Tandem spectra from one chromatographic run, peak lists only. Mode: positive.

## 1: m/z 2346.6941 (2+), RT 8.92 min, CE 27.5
[330.295, 646]; [332.172, 551]; [416.421, 668]; [521.531, 696]; [621.487, 3909]; [622.491, 2124]; [745.482, 3022]; [746.484, 1770]; [747.491, 1151]; [780.554, 945]; [782.574, 10000]; [783.577, 2313]; [804.552, 4663]; [805.551, 3157]; [806.557, 1219]; [1564.126, 2039]; [1646.828, 896]; [3781.618, 1007]

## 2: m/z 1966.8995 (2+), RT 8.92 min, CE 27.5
[597.492, 757]; [599.504, 507]; [621.487, 10000]; [622.490, 3611]; [623.497, 663]; [647.507, 779]; [745.480, 6436]; [746.484, 2249]; [747.500, 468]; [780.554, 667]; [781.560, 453]; [782.572, 2032]; [783.577, 762]; [804.553, 9102]; [805.556, 3423]; [806.567, 842]; [830.573, 910]; [1564.135, 419]; [1586.131, 456]; [2551.491, 429]

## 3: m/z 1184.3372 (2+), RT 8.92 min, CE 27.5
[184.074, 6089]; [214.801, 1157]; [216.677, 954]; [255.945, 1119]; [261.984, 1132]; [307.308, 1313]; [427.802, 1519]; [507.825, 2561]; [507.925, 1498]; [621.487, 10000]; [622.492, 3901]; [745.483, 4165]; [746.487, 1964]; [780.549, 1862]; [804.557, 4353]; [805.557, 2249]; [1073.326, 1981]; [1222.377, 1807]; [2134.852, 2107]

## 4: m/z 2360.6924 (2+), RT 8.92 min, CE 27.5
[396.608, 623]; [511.242, 791]; [539.349, 662]; [621.486, 10000]; [622.490, 3701]; [623.489, 947]; [647.500, 907]; [745.480, 5889]; [746.489, 3105]; [747.485, 1072]; [772.501, 955]; [782.577, 4919]; [783.579, 2617]; [784.583, 974]; [804.553, 9932]; [805.560, 5767]; [806.563, 1765]; [809.591, 842]; [830.581, 1218]; [1539.972, 836]; [1564.119, 908]; [1565.160, 864]; [1712.320, 895]

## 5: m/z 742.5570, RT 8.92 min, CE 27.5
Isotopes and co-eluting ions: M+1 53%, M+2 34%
[91.952, 5015]; [184.074, 10000]; [187.140, 451]; [295.805, 501]; [503.549, 423]

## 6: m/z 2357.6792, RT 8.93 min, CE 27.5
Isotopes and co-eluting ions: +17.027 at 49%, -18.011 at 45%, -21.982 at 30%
[184.074, 8735]; [198.089, 1754]; [272.073, 404]; [306.084, 424]; [337.755, 469]; [348.622, 462]; [418.092, 520]; [489.238, 597]; [571.477, 533]; [599.506, 1064]; [621.487, 10000]; [622.491, 4180]; [647.503, 1740]; [648.507, 698]; [745.480, 4868]; [746.482, 1117]; [771.499, 897]; [782.570, 732]; [804.555, 5825]; [805.558, 2238]; [806.568, 654]; [830.569, 717]; [1508.461, 800]; [2228.233, 701]

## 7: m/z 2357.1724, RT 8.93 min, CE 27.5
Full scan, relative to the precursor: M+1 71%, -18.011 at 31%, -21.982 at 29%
[184.074, 8408]; [198.090, 1310]; [305.893, 546]; [459.567, 450]; [571.477, 496]; [597.486, 864]; [599.506, 681]; [621.486, 10000]; [622.489, 2908]; [647.508, 1141]; [648.509, 802]; [745.478, 4224]; [746.493, 1591]; [780.567, 781]; [804.554, 4614]; [805.566, 1537]; [830.578, 560]; [2078.841, 638]; [2229.824, 664]

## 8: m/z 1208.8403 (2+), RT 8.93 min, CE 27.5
[198.090, 440]; [489.242, 455]; [599.507, 763]; [621.487, 10000]; [622.490, 2976]; [647.502, 4727]; [648.507, 1743]; [745.480, 5293]; [746.485, 1670]; [771.495, 1890]; [772.503, 870]; [804.553, 4329]; [805.564, 1493]; [830.570, 1799]; [831.580, 874]

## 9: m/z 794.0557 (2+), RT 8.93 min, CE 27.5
[184.074, 10000]; [185.077, 578]

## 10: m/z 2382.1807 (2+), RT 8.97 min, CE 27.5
[376.478, 404]; [507.880, 611]; [597.490, 918]; [599.506, 663]; [621.488, 8633]; [622.489, 2496]; [647.502, 3606]; [648.507, 938]; [717.702, 521]; [721.481, 1205]; [745.482, 6226]; [746.480, 1935]; [771.499, 2098]; [772.502, 1304]; [780.553, 1131]; [781.556, 665]; [796.587, 735]; [804.555, 10000]; [805.561, 3008]; [806.562, 615]; [830.570, 3689]; [831.573, 936]; [1032.773, 526]; [1222.740, 565]; [1269.217, 523]; [1342.694, 536]; [3141.679, 638]

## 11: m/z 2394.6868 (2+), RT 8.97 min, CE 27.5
[597.489, 558]; [599.507, 699]; [621.488, 7617]; [622.492, 1793]; [625.523, 408]; [645.491, 450]; [647.503, 4590]; [648.504, 1615]; [745.480, 6025]; [746.485, 1292]; [771.493, 3015]; [772.502, 1227]; [780.550, 732]; [796.591, 605]; [804.553, 10000]; [805.562, 2397]; [830.569, 5591]; [831.571, 1847]; [1111.597, 435]; [1612.149, 725]; [1854.215, 465]; [1991.442, 463]; [2902.443, 452]

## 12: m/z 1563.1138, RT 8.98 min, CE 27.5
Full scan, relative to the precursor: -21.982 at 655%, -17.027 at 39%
[125.000, 450]; [146.982, 6904]; [184.074, 10000]; [198.089, 786]; [313.273, 428]; [575.507, 1268]; [576.509, 651]; [597.489, 5679]; [598.487, 2507]; [599.504, 696]; [621.487, 8481]; [622.490, 5688]; [647.507, 594]; [721.479, 3062]; [722.483, 1367]; [745.479, 2903]; [746.485, 1776]; [780.550, 1586]; [781.557, 1339]; [804.548, 2114]; [805.555, 1628]; [907.695, 437]; [1076.839, 416]; [1532.459, 490]

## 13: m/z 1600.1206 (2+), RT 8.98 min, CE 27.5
[313.273, 637]; [597.487, 1070]; [599.501, 937]; [621.487, 10000]; [621.587, 562]; [622.491, 4226]; [647.503, 6597]; [648.504, 1672]; [721.479, 940]; [745.479, 5493]; [746.484, 2009]; [771.494, 2974]; [772.498, 586]; [780.554, 1292]; [804.553, 6177]; [805.562, 2495]; [830.567, 3079]; [831.573, 1324]; [2050.701, 526]; [2320.979, 634]

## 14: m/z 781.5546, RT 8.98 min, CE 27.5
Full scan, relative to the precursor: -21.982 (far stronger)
[86.097, 3225]; [91.951, 565]; [95.086, 435]; [146.982, 10000]; [147.986, 553]; [184.074, 9531]; [576.508, 1844]; [597.488, 544]; [598.490, 4551]; [722.483, 880]

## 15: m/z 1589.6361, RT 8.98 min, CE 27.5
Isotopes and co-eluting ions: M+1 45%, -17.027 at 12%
[146.982, 942]; [184.074, 10000]; [597.488, 492]; [647.504, 812]; [648.508, 649]

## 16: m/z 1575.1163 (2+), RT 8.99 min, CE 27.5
[269.479, 502]; [271.309, 471]; [313.275, 685]; [352.697, 587]; [355.678, 544]; [365.002, 524]; [427.604, 528]; [460.964, 648]; [563.095, 544]; [575.507, 741]; [597.486, 4883]; [598.489, 911]; [621.487, 10000]; [622.494, 3269]; [647.505, 3340]; [721.477, 3030]; [722.491, 835]; [745.476, 5703]; [746.485, 1925]; [771.498, 1653]; [780.556, 5508]; [781.559, 1921]; [804.552, 7690]; [805.555, 2408]; [830.576, 2037]; [916.743, 616]; [2153.344, 776]

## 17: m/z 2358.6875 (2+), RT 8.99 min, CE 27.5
[340.295, 428]; [575.505, 1204]; [597.487, 6230]; [598.487, 1611]; [599.499, 809]; [621.487, 7319]; [622.492, 2568]; [623.496, 700]; [647.503, 4919]; [648.505, 1846]; [673.532, 439]; [721.479, 5337]; [722.484, 1624]; [723.488, 601]; [745.482, 6626]; [746.484, 2231]; [758.561, 546]; [771.497, 2971]; [772.502, 1187]; [780.554, 10000]; [781.557, 3845]; [782.565, 1434]; [804.553, 7935]; [805.561, 3796]; [806.559, 805]; [830.569, 5771]; [831.571, 1913]; [1563.119, 659]; [2846.999, 673]; [3581.130, 547]; [4524.807, 587]

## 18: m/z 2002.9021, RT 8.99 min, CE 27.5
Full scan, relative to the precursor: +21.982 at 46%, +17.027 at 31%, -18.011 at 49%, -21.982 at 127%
[146.982, 9204]; [171.266, 1456]; [184.074, 6704]; [198.089, 3623]; [202.028, 1534]; [315.172, 1802]; [318.344, 1823]; [576.515, 2466]; [597.489, 6787]; [598.495, 3589]; [599.507, 2284]; [603.096, 2190]; [621.495, 9048]; [622.492, 5225]; [647.505, 10000]; [648.501, 3562]; [721.473, 3760]; [745.482, 3245]; [771.496, 2961]; [780.557, 2754]; [804.559, 5005]; [805.569, 2830]; [830.582, 3208]

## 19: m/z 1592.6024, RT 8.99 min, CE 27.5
[184.074, 10000]; [185.077, 1087]

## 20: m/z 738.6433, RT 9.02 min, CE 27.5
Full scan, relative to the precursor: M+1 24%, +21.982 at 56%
[184.074, 10000]

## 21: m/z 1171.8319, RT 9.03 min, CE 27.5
[86.097, 3713]; [91.949, 3977]; [146.982, 10000]; [472.495, 2070]; [569.192, 1564]; [597.485, 5605]; [598.497, 2496]; [621.487, 3311]; [622.498, 2009]; [721.475, 4607]; [745.470, 1764]; [771.709, 1622]; [780.547, 1970]; [869.291, 1836]

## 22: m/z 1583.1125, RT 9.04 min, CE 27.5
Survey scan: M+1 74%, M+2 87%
[118.915, 1249]; [184.074, 10000]; [263.580, 1403]; [323.848, 1854]; [824.214, 2090]; [859.344, 1996]; [1020.041, 2308]

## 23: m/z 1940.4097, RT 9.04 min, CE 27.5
[133.449, 765]; [138.152, 812]; [145.929, 770]; [176.704, 783]; [184.074, 10000]; [198.090, 4163]; [258.262, 1161]; [284.569, 942]; [478.336, 3958]; [498.064, 1467]; [502.330, 5742]; [597.488, 1559]; [645.078, 1414]; [777.547, 1809]

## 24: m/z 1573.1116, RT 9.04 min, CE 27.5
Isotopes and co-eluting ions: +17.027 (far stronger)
[111.211, 1742]; [145.353, 2207]; [146.982, 3972]; [156.691, 1998]; [184.074, 10000]; [252.462, 2356]; [388.594, 2834]; [597.490, 9873]; [780.548, 4194]; [1414.297, 4475]; [1520.595, 3704]

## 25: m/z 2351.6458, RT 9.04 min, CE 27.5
[184.074, 10000]; [198.090, 845]; [227.709, 721]; [257.686, 626]; [325.097, 681]; [414.125, 659]; [535.718, 832]; [579.608, 807]; [597.490, 984]; [721.478, 1209]; [964.708, 872]

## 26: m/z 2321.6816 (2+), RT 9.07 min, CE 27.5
[575.505, 1377]; [597.487, 6460]; [598.492, 1411]; [621.489, 847]; [647.502, 1527]; [721.480, 6055]; [722.485, 1164]; [745.481, 652]; [771.499, 772]; [780.554, 10000]; [781.557, 2881]; [804.555, 925]; [805.557, 474]; [806.572, 469]; [830.570, 1514]; [831.568, 497]; [1538.126, 717]; [1539.110, 539]

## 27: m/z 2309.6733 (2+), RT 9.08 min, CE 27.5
[575.504, 1177]; [597.488, 6562]; [598.491, 1923]; [621.488, 1005]; [623.502, 444]; [721.480, 5366]; [722.484, 1775]; [745.480, 723]; [747.495, 494]; [780.553, 10000]; [781.557, 4236]; [782.551, 509]; [804.555, 1214]; [805.547, 503]; [806.567, 856]; [1538.120, 844]; [1539.108, 656]

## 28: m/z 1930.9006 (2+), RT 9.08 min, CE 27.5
[575.506, 1552]; [576.511, 510]; [597.487, 7695]; [598.490, 2900]; [599.498, 528]; [621.486, 1378]; [622.494, 779]; [623.501, 882]; [721.481, 6372]; [722.484, 2754]; [723.488, 497]; [745.481, 776]; [746.485, 439]; [747.501, 887]; [758.573, 459]; [780.554, 10000]; [781.557, 4058]; [782.562, 1278]; [804.550, 1214]; [805.561, 859]; [806.564, 1470]; [807.580, 439]; [1538.112, 495]; [1539.123, 443]

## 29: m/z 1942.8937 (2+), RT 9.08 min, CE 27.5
[575.505, 1321]; [576.508, 568]; [597.487, 7524]; [598.492, 1818]; [621.488, 656]; [622.490, 454]; [647.503, 2705]; [648.506, 910]; [721.480, 6206]; [722.488, 1628]; [745.481, 405]; [771.495, 1492]; [780.555, 10000]; [781.557, 3225]; [782.561, 420]; [804.552, 465]; [830.566, 1964]; [831.578, 582]

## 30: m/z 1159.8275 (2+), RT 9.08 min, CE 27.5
[465.239, 601]; [575.506, 2505]; [597.487, 10000]; [598.491, 2935]; [721.481, 6382]; [722.483, 2024]; [780.554, 7568]; [781.557, 2727]

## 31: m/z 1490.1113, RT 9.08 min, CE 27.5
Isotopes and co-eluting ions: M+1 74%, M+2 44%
[184.074, 10000]

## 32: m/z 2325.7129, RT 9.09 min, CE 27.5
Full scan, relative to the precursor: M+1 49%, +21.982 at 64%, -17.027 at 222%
[184.074, 10000]; [597.489, 577]; [598.493, 587]; [780.550, 533]; [781.556, 513]

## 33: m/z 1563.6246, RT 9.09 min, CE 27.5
[146.982, 5151]; [184.074, 10000]; [198.090, 659]; [575.502, 1797]; [576.515, 525]; [597.489, 5591]; [598.492, 2015]; [621.488, 1741]; [622.495, 1477]; [647.502, 2058]; [648.513, 673]; [721.481, 2959]; [722.492, 891]; [745.483, 671]; [746.484, 635]; [771.505, 1069]; [780.552, 2534]; [781.563, 694]; [805.555, 543]; [806.559, 480]; [830.569, 596]; [906.451, 433]

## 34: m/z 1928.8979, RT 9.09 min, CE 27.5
[138.135, 663]; [138.712, 657]; [140.419, 699]; [146.982, 3901]; [161.225, 748]; [184.074, 5444]; [184.086, 705]; [198.090, 6318]; [321.393, 842]; [450.864, 970]; [478.331, 2947]; [502.331, 7827]; [503.336, 2534]; [507.646, 2074]; [507.722, 881]; [550.550, 1266]; [575.505, 3394]; [576.511, 1544]; [597.489, 10000]; [621.490, 3970]; [649.930, 1359]; [721.484, 5903]; [772.138, 1198]; [780.555, 4561]; [796.518, 1381]; [804.554, 2032]; [1332.514, 1439]; [1650.957, 1571]

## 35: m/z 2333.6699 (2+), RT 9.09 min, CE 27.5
[341.071, 1167]; [393.786, 1293]; [394.704, 1227]; [575.510, 1877]; [597.489, 6514]; [621.490, 1451]; [721.480, 8657]; [722.493, 1639]; [777.911, 1566]; [780.555, 10000]; [781.562, 3901]; [804.555, 1896]; [936.599, 1530]; [1277.871, 1768]; [4628.534, 2224]

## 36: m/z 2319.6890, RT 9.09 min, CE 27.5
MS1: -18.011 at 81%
[182.332, 1050]; [184.074, 10000]; [198.089, 4771]; [244.109, 1312]; [375.161, 1770]; [478.333, 2435]; [502.330, 3767]; [575.510, 2347]; [597.486, 7139]; [621.486, 2439]; [721.483, 3459]; [780.554, 4551]; [791.881, 2042]; [1103.723, 1864]; [1166.945, 1818]

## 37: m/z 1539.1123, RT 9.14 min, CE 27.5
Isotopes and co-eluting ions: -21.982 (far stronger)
[146.982, 8857]; [184.074, 847]; [198.090, 947]; [465.238, 454]; [575.505, 2632]; [576.508, 1234]; [597.487, 10000]; [598.490, 4927]; [721.480, 4729]; [722.483, 2646]; [780.554, 4612]; [781.556, 2708]

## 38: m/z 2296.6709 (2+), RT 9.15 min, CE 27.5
[575.505, 1107]; [597.487, 5757]; [598.491, 1091]; [721.480, 5498]; [722.484, 1149]; [772.588, 428]; [780.554, 10000]; [781.557, 2285]; [1538.115, 1064]; [1539.122, 440]

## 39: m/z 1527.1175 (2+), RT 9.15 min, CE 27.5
[443.257, 610]; [478.331, 3762]; [479.337, 771]; [502.330, 9751]; [503.333, 2542]; [575.505, 3276]; [576.515, 846]; [597.488, 7993]; [598.491, 3003]; [721.480, 5762]; [722.482, 2208]; [758.571, 4495]; [759.575, 1991]; [772.591, 1003]; [780.551, 10000]; [780.692, 558]; [781.554, 5068]; [782.571, 721]; [804.542, 569]; [1020.224, 605]; [1020.719, 1333]; [1021.231, 801]; [1036.793, 729]; [1148.332, 1129]; [1148.845, 2893]; [1149.338, 2266]; [1516.125, 418]; [1517.151, 519]

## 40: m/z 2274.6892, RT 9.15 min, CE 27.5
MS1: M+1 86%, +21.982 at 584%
[184.074, 10000]; [758.571, 1084]

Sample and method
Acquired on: Thermo Q Exactive Orbitrap
Run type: pooled QC
Run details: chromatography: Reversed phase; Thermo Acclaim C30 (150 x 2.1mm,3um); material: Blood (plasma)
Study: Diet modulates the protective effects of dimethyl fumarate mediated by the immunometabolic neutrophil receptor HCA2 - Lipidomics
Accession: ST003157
